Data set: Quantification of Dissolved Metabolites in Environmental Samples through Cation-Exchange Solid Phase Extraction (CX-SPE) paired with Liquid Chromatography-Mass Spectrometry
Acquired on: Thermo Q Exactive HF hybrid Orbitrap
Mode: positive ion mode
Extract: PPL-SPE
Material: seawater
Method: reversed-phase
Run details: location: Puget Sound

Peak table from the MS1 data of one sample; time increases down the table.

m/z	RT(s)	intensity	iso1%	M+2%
311.113	81	7.3e4	-	-
343.150	81	6.7e4	-	-
216.096	81	3.0e5	-	-
255.084	81	1.1e5	-	-
354.119	81	8.5e4	-	-
371.098	81	8.1e4	-	-
258.134	81	8.1e4	-	-
224.092	81	7.9e4	-	-
115.039	81	7.7e4	-	-
194.975	81	7.4e4	-	-
207.123	81	7.1e4	-	-
367.103	81	7.0e4	-	-
207.065	81	8.9e4	-	-
313.092	81	8.7e4	-	-
271.082	81	8.3e4	-	-
150.085	81	1.7e5	-	-
199.097	81	1.3e5	-	-
160.030	81	6.8e4	-	-
126.039	82	3.0e5	-	-
115.076	82	2.8e5	-	-
187.028	82	1.5e5	-	-
127.050	82	1.4e5	-	-
157.086	82	1.3e5	-	-
226.016	82	1.2e5	-	-
212.067	82	7.7e4	-	-
169.017	82	7.5e4	-	-
210.044	82	3.6e5	-	-
123.536	82	1.8e5	-	-
114.531	82	1.8e5	-	-
116.017	82	1.7e5	-	-
125.071	82	1.4e5	-	-
195.077	82	8.8e4	-	-
198.113	82	7.2e4	-	-
128.529	82	6.8e4	-	-
234.170	82	6.6e4	-	-
368.134	82	6.4e4	-	-
157.050	82	3.9e5	-	-
246.055	82	2.8e5	-	-
268.154	82	1.1e5	-	-
289.089	83	3.0e5	-	-
146.552	83	9.9e4	-	-
328.151	83	8.5e4	-	-
190.108	83	6.9e4	-	-
105.070	83	2.0e5	-	-
264.181	83	8.1e4	-	-
284.134	83	3.3e5	-	-
237.124	83	3.3e5	-	-
229.155	83	2.0e5	-	-
312.166	83	1.5e5	-	-
160.097	83	1.1e5	-	-
236.149	83	1.0e5	-	-
300.192	83	8.7e4	-	-
208.133	83	7.4e4	-	-
162.113	83	6.9e4	-	-
304.187	83	6.8e4	-	-
171.065	84	4.7e5	-	-
135.044	84	2.5e5	-	-
189.076	84	2.0e5	-	-
211.058	84	1.8e5	-	-
323.124	84	1.5e5	-	-
145.086	84	1.3e5	-	-
180.138	84	8.5e4	-	-
151.062	84	8.3e4	-	-
155.042	84	8.1e4	-	-
143.070	84	2.8e5	-	-
186.113	84	2.0e5	-	-
355.103	84	1.0e5	-	-
137.046	84	7.7e4	-	-
120.081	84	6.9e4	-	-
216.159	84	6.7e4	-	-
129.055	84	3.7e5	-	-
295.129	84	2.4e5	-	-
248.149	84	2.1e5	-	-
169.047	84	1.7e5	-	-
183.113	84	1.3e5	-	-
131.534	84	1.1e5	-	-
147.065	84	9.3e4	-	-
134.036	85	3.7e5	-	-
226.039	85	3.7e5	-	-
144.102	85	3.1e5	-	-
122.529	85	1.8e5	-	-
242.011	85	1.6e5	-	-
307.129	85	1.2e5	-	-
203.023	85	1.2e5	-	-
154.550	85	9.3e4	-	-
191.092	85	8.9e4	-	-
220.064	85	8.3e4	-	-
225.087	85	7.9e4	-	-
210.149	85	7.2e4	-	-
295.093	85	6.7e4	-	-
210.099	85	6.6e4	-	-
220.118	85	2.2e5	-	-
265.118	85	1.2e5	-	-
143.042	85	1.1e5	-	-
114.063	85	1.1e5	-	-
189.160	85	8.3e4	-	-
244.118	85	7.5e4	-	-
254.103	85	6.8e4	-	-
226.107	85	6.6e4	-	-
153.066	85	2.3e5	-	-
140.036	85	1.4e5	-	-
249.124	85	1.2e5	-	-
169.050	85	7.5e4	-	-
137.534	85	6.6e4	-	-
254.011	85	6.5e4	-	-
201.076	86	1.9e5	-	-
140.071	86	1.5e5	-	-
238.039	86	1.5e5	-	-
167.082	86	1.1e5	-	-
243.087	86	9.5e4	-	-
128.529	86	8.8e4	-	-
258.134	86	6.7e4	-	-
188.092	86	1.4e5	-	-
197.081	86	1.2e5	-	-
240.123	86	9.5e4	-	-
216.123	86	9.4e4	-	-
334.114	86	6.6e4	-	-
332.218	86	1.1e5	-	-
327.155	86	8.0e4	-	-
395.145	86	6.7e4	-	-
280.155	86	6.7e4	-	-
178.072	87	1.8e5	-	-
168.102	87	8.0e4	-	-
168.066	87	1.1e5	-	-
308.186	87	6.6e4	-	-
306.155	87	1.6e5	-	-
255.084	87	8.3e4	-	-
344.228	87	7.2e4	-	-
233.102	87	6.9e4	-	-
255.123	87	6.8e4	-	-
217.155	87	6.8e4	-	-
278.160	88	2.5e5	-	-
262.165	88	2.2e5	-	-
163.075	88	1.0e5	-	-
151.075	88	1.3e5	-	-
126.055	88	1.3e5	-	-
384.115	88	1.2e5	-	-
372.129	88	1.2e5	-	-
360.213	88	9.0e4	-	-
197.092	88	7.3e4	-	-
306.191	88	1.8e5	-	-
213.075	88	1.0e5	-	-
332.134	88	9.9e4	-	-
210.113	88	8.5e4	-	-
213.112	88	8.1e4	-	-
292.155	88	7.9e4	-	-
302.208	89	1.2e5	-	-
278.124	89	1.1e5	-	-
213.087	89	9.7e4	-	-
261.097	89	7.3e4	-	-
247.108	89	7.1e4	-	-
238.165	89	5.0e5	-	-
109.065	89	4.6e5	-	-
210.134	89	3.0e5	-	-
190.107	89	1.1e5	-	-
218.139	89	4.6e5	-	-
193.107	89	3.5e5	-	-
173.081	89	3.4e5	-	-
173.129	89	2.3e5	-	-
142.086	89	2.0e5	-	-
126.092	89	1.3e5	-	-
114.972	89	1.2e5	-	-
297.097	89	8.5e4	-	-
413.108	89	7.2e4	-	-
401.108	89	6.6e4	-	-
125.060	89	4.7e5	-	-
181.084	89	2.4e5	-	-
208.133	89	1.6e5	-	-
325.140	89	1.5e5	-	-
156.102	89	1.3e5	-	-
191.092	89	9.8e4	-	-
346.150	89	9.7e4	-	-
217.071	89	9.6e4	-	-
143.534	89	9.2e4	-	-
285.097	89	8.8e4	-	-
442.135	89	7.6e4	-	-
131.156	89	7.1e4	-	-
135.536	89	6.6e4	-	-
446.166	89	6.5e4	-	-
153.055	90	3.7e5	-	-
211.058	90	2.6e5	-	-
342.119	90	1.3e5	-	-
444.150	90	8.7e4	-	-
368.134	90	8.0e4	-	-
147.044	90	7.9e4	-	-
296.113	90	7.9e4	-	-
156.066	90	7.8e4	-	-
398.108	90	6.9e4	-	-
360.129	90	1.3e5	-	-
189.076	90	1.2e5	-	-
279.134	90	1.1e5	-	-
404.155	90	8.8e4	-	-
448.146	90	6.5e4	-	-
166.061	90	1.2e5	-	-
384.129	90	1.1e5	-	-
231.120	90	1.1e5	-	-
316.139	90	8.7e4	-	-
99.014	90	8.2e4	-	-
244.155	90	7.1e4	-	-
182.081	90	6.9e4	-	-
